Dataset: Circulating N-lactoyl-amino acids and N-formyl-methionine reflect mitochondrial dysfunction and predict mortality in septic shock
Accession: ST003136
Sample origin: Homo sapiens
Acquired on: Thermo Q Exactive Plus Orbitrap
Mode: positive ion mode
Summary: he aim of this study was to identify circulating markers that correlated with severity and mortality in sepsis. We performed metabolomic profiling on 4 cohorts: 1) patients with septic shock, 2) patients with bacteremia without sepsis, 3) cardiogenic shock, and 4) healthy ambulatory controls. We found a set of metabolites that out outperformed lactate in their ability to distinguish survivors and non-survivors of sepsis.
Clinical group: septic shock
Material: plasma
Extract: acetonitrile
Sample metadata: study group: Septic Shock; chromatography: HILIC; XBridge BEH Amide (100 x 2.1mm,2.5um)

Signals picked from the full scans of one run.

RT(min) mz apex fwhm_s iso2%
3.47 271.092 1.3e6 10 -
3.47 100.112 5.2e5 7 -
3.47 139.050 3.0e5 11 -
3.47 170.081 2.1e5 8 -
3.47 182.117 1.2e5 5 -
3.47 121.040 9.8e4 9 -
3.47 498.342 9.8e4 12 -
3.49 125.164 3.0e5 5 -
3.49 275.142 1.1e5 12 -
3.49 188.128 8.9e4 13 -
3.49 318.227 8.2e4 7 -
3.49 207.059 8.0e4 19 -
3.51 114.062 4.7e5 8 -
3.51 665.245 4.1e5 8 -
3.51 160.120 4.0e5 17 -
3.51 117.070 2.7e5 19 -
3.51 147.080 1.9e5 13 -
3.51 206.126 1.7e5 13 -
3.51 128.143 1.5e5 6 -
3.51 259.093 1.4e5 8 -
3.51 177.054 1.1e5 11 -
3.51 136.062 9.0e4 18 -
3.51 88.064 8.2e4 18 -
3.53 126.066 1.5e6 9 -
3.53 377.145 8.2e5 8 -
3.53 303.086 6.5e5 11 -
3.53 583.324 3.0e5 5 -
3.53 266.175 2.9e5 9 -
3.53 299.139 2.8e5 35 -
3.53 603.292 2.8e5 5 -
3.53 224.128 2.1e5 12 -
3.53 447.092 1.9e5 10 -
3.53 258.108 1.9e5 11 -
3.53 601.335 1.8e5 5 -
3.53 479.118 1.7e5 18 -
3.53 621.303 1.6e5 5 -
3.53 279.097 1.1e5 10 -
3.55 91.054 1.1e6 6 -
3.55 137.071 6.7e5 42 -
3.55 583.255 3.5e5 7 -
3.55 298.114 3.5e5 9 -
3.55 258.170 2.9e5 20 -
3.55 322.085 2.5e5 18 -
3.55 581.308 2.1e5 5 -
3.55 579.293 1.3e5 6 -
3.55 285.026 1.2e5 8 -
3.55 206.102 1.2e5 11 -
3.55 599.318 1.1e5 6 -
3.55 416.162 9.1e4 13 -
3.55 129.070 8.0e4 13 -
3.57 163.042 1.5e6 9 7
3.57 154.072 3.7e5 9 -
3.57 133.032 3.4e5 7 -
3.57 485.268 1.9e5 6 -
3.57 207.049 1.3e5 8 -
3.57 344.189 9.7e4 20 -
3.57 132.102 8.3e4 36 -
3.59 345.133 4.3e5 15 -
3.59 399.165 3.7e5 8 -
3.59 206.045 2.4e5 9 -
3.59 303.170 2.1e5 8 -
3.59 299.128 1.8e5 13 -
3.59 231.113 1.8e5 8 -
3.59 490.175 1.3e5 13 -
3.59 327.122 1.2e5 14 -
3.59 589.301 1.1e5 7 -
3.59 115.054 1.1e5 15 -
3.59 158.118 1.0e5 8 -
3.59 317.138 9.8e4 14 -
3.59 283.133 9.7e4 6 -
3.59 120.011 8.5e4 20 -
3.59 199.112 8.4e4 6 -
3.59 442.153 8.2e4 10 -
3.61 136.076 8.5e5 8 -
3.61 227.175 1.8e5 6 -
3.61 374.253 1.5e5 9 -
3.61 197.128 1.4e5 9 -
3.61 167.091 1.3e5 12 -
3.61 563.336 1.2e5 6 -
3.61 343.147 1.1e5 12 -
3.61 113.071 9.9e4 27 -
3.61 631.239 9.5e4 13 -
3.61 79.450 9.0e4 19 -
3.61 99.044 8.4e4 14 -
3.63 254.102 9.7e5 6 -
3.63 449.337 9.6e5 6 -
3.63 342.044 8.1e5 18 -
3.63 110.035 4.7e5 7 -
3.63 454.292 4.5e5 6 -
3.63 287.044 4.0e5 20 -
3.63 147.065 3.8e5 14 -
3.63 478.197 3.5e5 8 16
3.63 226.107 3.1e5 8 -
3.63 127.061 3.1e5 9 -
3.63 284.095 2.4e5 5 -
3.63 450.322 2.4e5 5 -
3.63 296.149 2.3e5 9 -
3.63 208.097 2.3e5 5 -
3.63 458.347 2.2e5 5 -
3.63 128.045 2.1e5 15 -
3.63 528.262 2.1e5 5 -
3.63 127.075 2.0e5 7 -
3.63 83.049 1.9e5 13 -
3.63 79.228 1.3e5 15 -
3.63 158.081 1.2e5 19 -
3.63 169.133 1.1e5 11 -
3.63 242.077 1.1e5 6 -
3.63 192.065 9.8e4 13 -
3.63 404.191 8.7e4 5 -
3.65 336.053 1.3e6 18 -
3.65 83.060 1.0e6 5 -
3.65 148.043 8.7e5 8 -
3.65 391.053 7.2e5 19 -
3.65 240.159 6.9e5 24 -
3.65 177.043 6.7e5 19 -
3.65 464.300 4.0e5 6 -
3.65 319.165 3.3e5 6 -
3.65 450.047 3.1e5 14 -
3.65 225.123 1.6e5 4 -
3.65 630.420 1.6e5 7 -
3.65 397.044 1.5e5 11 -
3.65 343.095 1.5e5 6 -
3.65 79.006 1.1e5 17 -
3.65 505.048 9.9e4 7 -
3.65 875.071 9.0e4 11 -
3.67 171.076 1.5e6 6 -
3.67 709.072 1.5e6 21 -
3.67 717.060 1.5e6 20 45
3.67 446.053 1.4e6 14 -
3.67 378.177 1.2e6 6 -
3.67 444.056 1.2e6 14 -
3.67 101.071 9.9e5 6 -
3.67 219.113 9.7e5 6 -
3.67 448.050 9.2e5 17 -
3.67 499.056 7.3e5 12 -
3.67 179.040 7.1e5 19 -
3.67 285.047 6.3e5 19 -
3.67 497.059 5.7e5 13 -
3.67 613.282 5.0e5 6 -
3.67 501.053 4.9e5 12 -
3.67 301.139 4.5e5 10 -
3.67 283.050 4.3e5 18 -
3.67 150.055 4.1e5 7 -
3.67 395.047 4.1e5 15 -
3.67 442.059 4.1e5 18 -
3.67 707.076 3.5e5 18 -
3.67 503.050 3.2e5 8 -
3.67 220.097 3.2e5 6 -
3.67 552.059 2.9e5 15 -
3.67 170.045 2.8e5 6 -
3.67 721.054 2.8e5 13 -
3.67 207.113 2.4e5 9 -
3.67 553.058 2.3e5 13 -
3.67 76.039 2.1e5 14 -
3.67 307.129 2.0e5 7 -
3.67 412.306 1.9e5 6 -
3.67 658.066 1.6e5 7 -
3.67 95.013 1.6e5 7 -
3.67 605.062 1.5e5 7 -
3.67 131.047 1.5e5 5 -
3.67 216.098 1.4e5 5 -
3.67 232.044 1.2e5 19 -
3.67 339.047 1.2e5 14 -
3.67 344.243 1.1e5 8 -
3.67 607.059 8.7e4 20 -
3.67 370.063 8.6e4 7 -
3.67 603.065 8.2e4 17 -
3.69 304.129 9.3e5 5 -
3.69 393.050 7.2e5 18 -
3.69 160.043 5.2e5 19 -
3.69 102.055 4.7e5 6 -
3.69 235.108 4.2e5 6 -
3.69 389.056 4.0e5 18 -
3.69 175.112 3.6e5 6 -
3.69 319.128 3.4e5 6 -
3.69 507.129 3.2e5 5 -
3.69 157.101 3.0e5 6 -
3.69 335.123 3.0e5 6 -
3.69 103.039 2.6e5 6 -
3.69 181.038 2.5e5 19 -
3.69 238.144 2.4e5 6 -
3.69 364.161 2.3e5 5 -
3.69 495.062 2.3e5 12 -
3.69 157.072 2.3e5 12 -
3.69 163.075 2.2e5 5 -
3.69 554.056 2.2e5 14 -
3.69 344.041 2.1e5 15 -
3.69 99.055 2.1e5 48 -
3.69 153.066 1.9e5 40 -
3.69 551.061 1.8e5 8 -
3.69 550.062 1.8e5 7 -
3.69 303.074 1.5e5 6 -
3.69 289.041 1.5e5 19 -
3.69 119.049 1.4e5 5 -
3.69 660.063 1.4e5 7 -
3.69 360.128 1.2e5 9 -
3.69 90.055 1.1e5 15 -
3.69 141.999 1.1e5 5 -
3.69 173.067 9.4e4 7 -
3.69 156.102 9.0e4 12 -
3.69 295.129 8.3e4 6 -
3.69 144.102 8.1e4 20 -
3.71 208.043 1.5e6 6 -
3.71 332.134 1.2e6 6 -
3.71 456.332 1.1e6 6 -
3.71 271.074 9.6e5 5 -
3.71 203.107 9.5e5 6 -
3.71 164.037 8.7e5 6 -
3.71 224.092 7.1e5 6 -
3.71 140.016 6.9e5 6 -
3.71 217.107 6.8e5 6 -
3.71 295.075 6.6e5 6 -
3.71 139.075 5.8e5 6 -
3.71 418.207 4.8e5 7 -
3.71 166.032 4.6e5 6 -
3.71 188.128 4.6e5 5 -
3.71 144.065 4.5e5 13 -
3.71 335.067 4.2e5 8 -
3.71 225.069 4.1e5 5 -
3.71 168.065 3.9e5 6 -
3.71 182.081 3.8e5 6 -
3.71 194.066 3.6e5 6 -
3.71 180.069 3.5e5 5 -
3.71 198.043 3.4e5 5 -
3.71 126.022 3.4e5 14 -
3.71 593.333 3.1e5 7 -
3.71 312.077 2.8e5 5 -
3.71 88.087 2.8e5 8 -
3.71 107.049 2.6e5 10 -
3.71 127.050 2.5e5 10 -
3.71 129.055 2.4e5 14 -
3.71 471.176 2.3e5 7 -
3.71 365.159 2.3e5 7 -
3.71 167.107 2.1e5 7 -
3.71 111.044 2.0e5 14 -
3.71 249.076 1.9e5 5 -
3.71 168.033 1.8e5 11 -
3.71 184.097 1.6e5 9 -
3.71 265.167 1.4e5 7 -
3.71 173.081 1.4e5 7 -
3.71 253.064 1.4e5 5 -
3.71 133.065 1.3e5 5 -
3.71 98.060 1.2e5 16 -
3.71 183.065 1.2e5 6 -
3.71 185.117 1.1e5 9 -
3.71 109.065 1.1e5 8 -
3.71 73.076 1.0e5 25 -
3.71 146.081 8.8e4 21 -
3.71 137.060 8.4e4 19 -
3.71 97.065 8.2e4 8 -
3.73 181.072 8.4e5 10 -
3.73 199.082 8.0e5 12 -
3.73 170.117 7.5e5 5 -
3.73 74.096 7.1e5 8 -
3.73 122.027 6.9e5 6 -
3.73 204.087 5.5e5 5 -
3.73 157.061 4.5e5 5 -
3.73 155.056 4.5e5 5 -
3.73 269.059 4.4e5 10 -
3.73 259.050 4.1e5 5 -
3.73 170.970 3.6e5 6 -
3.73 160.097 3.1e5 7 -
3.73 236.095 2.9e5 6 -
3.73 326.142 2.7e5 6 -
3.73 447.092 2.7e5 6 -
3.73 235.118 2.5e5 7 -
3.73 262.111 2.3e5 6 -
3.73 271.153 2.1e5 6 -
3.73 125.071 2.0e5 28 -
3.73 85.040 1.8e5 34 -
3.73 123.055 1.7e5 24 -
3.73 178.086 1.6e5 6 -
3.73 153.091 1.6e5 5 -
3.73 272.185 1.5e5 6 -
3.73 437.177 1.4e5 6 -
3.73 252.144 1.4e5 5 -
3.73 141.066 1.3e5 15 -
3.73 101.035 1.3e5 9 -
3.73 81.033 1.2e5 14 -
3.73 218.085 1.1e5 6 -
3.73 97.076 1.0e5 14 -
3.73 238.020 9.7e4 14 -
3.73 434.202 9.4e4 6 -
3.73 149.096 8.8e4 8 -
3.73 172.097 8.2e4 6 -
3.75 255.097 1.1e6 5 -
3.75 301.118 7.1e5 12 -
3.75 86.060 3.3e5 8 -
3.75 189.069 3.2e5 5 -
3.75 113.060 2.3e5 5 -
3.75 206.085 2.1e5 5 -
3.75 153.041 2.0e5 8 -
3.75 337.175 1.8e5 6 -
3.75 282.133 1.6e5 7 -
3.75 178.089 1.6e5 6 -
3.75 445.595 1.6e5 8 -
3.75 649.322 1.5e5 13 -
3.75 363.237 1.3e5 6 -
3.75 245.113 1.2e5 15 -
3.75 128.107 8.2e4 19 -
3.77 412.284 1.3e6 6 -
3.77 124.112 1.2e6 3 -
3.77 364.196 6.5e5 7 -
3.77 124.087 5.6e5 51 -
3.77 174.112 5.1e5 5 -
3.77 562.249 3.4e5 10 -
3.77 527.049 2.7e5 5 -
3.77 153.127 2.7e5 7 -
3.77 340.196 2.6e5 5 -
3.77 867.279 2.6e5 7 -
3.77 347.170 2.5e5 7 -
3.77 426.144 2.3e5 8 -
3.77 135.117 2.3e5 7 -
3.77 311.149 2.0e5 6 -
3.77 394.172 1.9e5 6 -
3.77 491.166 1.8e5 7 -
3.77 147.080 1.0e5 5 -
3.77 252.098 8.3e4 6 -
3.78 272.070 5.1e5 8 -
3.78 229.155 2.0e5 9 -
3.78 337.142 1.8e5 13 -
3.78 393.223 1.6e5 8 -
3.78 268.075 1.4e5 7 -
3.78 105.070 1.4e5 14 -
3.80 472.211 1.5e6 7 -
3.80 107.086 1.2e6 6 -
3.80 524.369 1.0e6 6 -
3.80 371.138 9.8e5 11 -
3.80 633.255 7.0e5 7 -
3.80 124.039 5.5e5 6 -
3.80 120.044 5.4e5 7 -
3.80 576.101 5.1e5 7 -
3.80 150.113 5.0e5 6 -
3.80 254.220 3.8e5 6 -
3.80 504.272 3.1e5 6 -
3.80 154.097 3.1e5 8 -
3.80 138.055 2.5e5 12 -
3.80 454.316 2.1e5 7 -
3.80 98.105 2.0e5 5 -
3.80 579.375 1.9e5 5 -
3.80 95.060 1.6e5 9 -
3.80 256.224 1.4e5 6 -
3.80 581.057 1.1e5 7 -
3.80 535.304 1.1e5 5 -
3.80 369.152 1.1e5 8 -
3.80 383.043 1.0e5 5 -
3.80 114.128 9.1e4 6 -
3.82 83.085 1.0e6 7 -
3.82 161.130 1.0e6 8 -
3.82 184.133 4.0e5 7 -
3.82 510.280 3.8e5 6 -
3.82 180.102 3.5e5 7 -
3.82 85.028 2.7e5 12 -
3.82 431.196 2.4e5 6 -
3.82 347.135 2.3e5 6 -
3.82 328.212 2.1e5 7 -
3.82 231.134 1.9e5 7 -
3.82 558.290 1.9e5 7 -
3.82 460.244 1.9e5 7 -
3.82 531.310 1.9e5 6 -
3.82 479.118 1.9e5 6 -
3.82 95.086 1.7e5 11 -
3.82 420.204 1.7e5 16 -
3.82 136.022 1.6e5 100 -
3.82 555.310 1.5e5 5 -
3.82 81.070 1.5e5 11 -
3.82 183.149 1.5e5 7 -
3.82 82.065 1.1e5 6 -
3.82 187.097 1.1e5 7 -
3.82 257.150 1.0e5 7 -
3.82 402.260 1.0e5 7 -
3.82 623.426 7.9e4 6 -
3.84 100.022 1.1e6 6 -
3.84 201.033 9.1e5 6 -
3.84 182.115 8.0e5 6 -
3.84 274.118 7.0e5 7 -
3.84 431.097 6.9e5 6 -
3.84 590.223 2.8e5 5 -
3.84 100.112 2.5e5 30 -
3.84 264.054 2.2e5 7 -
3.84 677.296 2.2e5 8 -
3.84 497.213 1.9e5 5 -
3.84 273.192 1.7e5 7 -
3.84 204.097 1.4e5 5 -
3.84 642.384 1.2e5 5 -
3.84 319.259 1.0e5 5 -
3.84 229.118 9.7e4 6 -
3.84 406.233 9.2e4 6 -
3.84 84.056 9.1e4 5 -
3.84 105.001 9.0e4 5 -
3.84 563.252 8.5e4 11 -
3.86 162.055 9.5e5 6 -
3.86 468.259 8.5e5 5 -
3.86 309.133 4.7e5 6 -
3.86 118.065 3.6e5 16 -
3.86 149.023 2.5e5 74 -
3.86 459.183 2.2e5 6 -
3.86 336.135 1.9e5 22 -
3.86 206.117 1.9e5 8 -
3.86 299.027 1.8e5 8 -
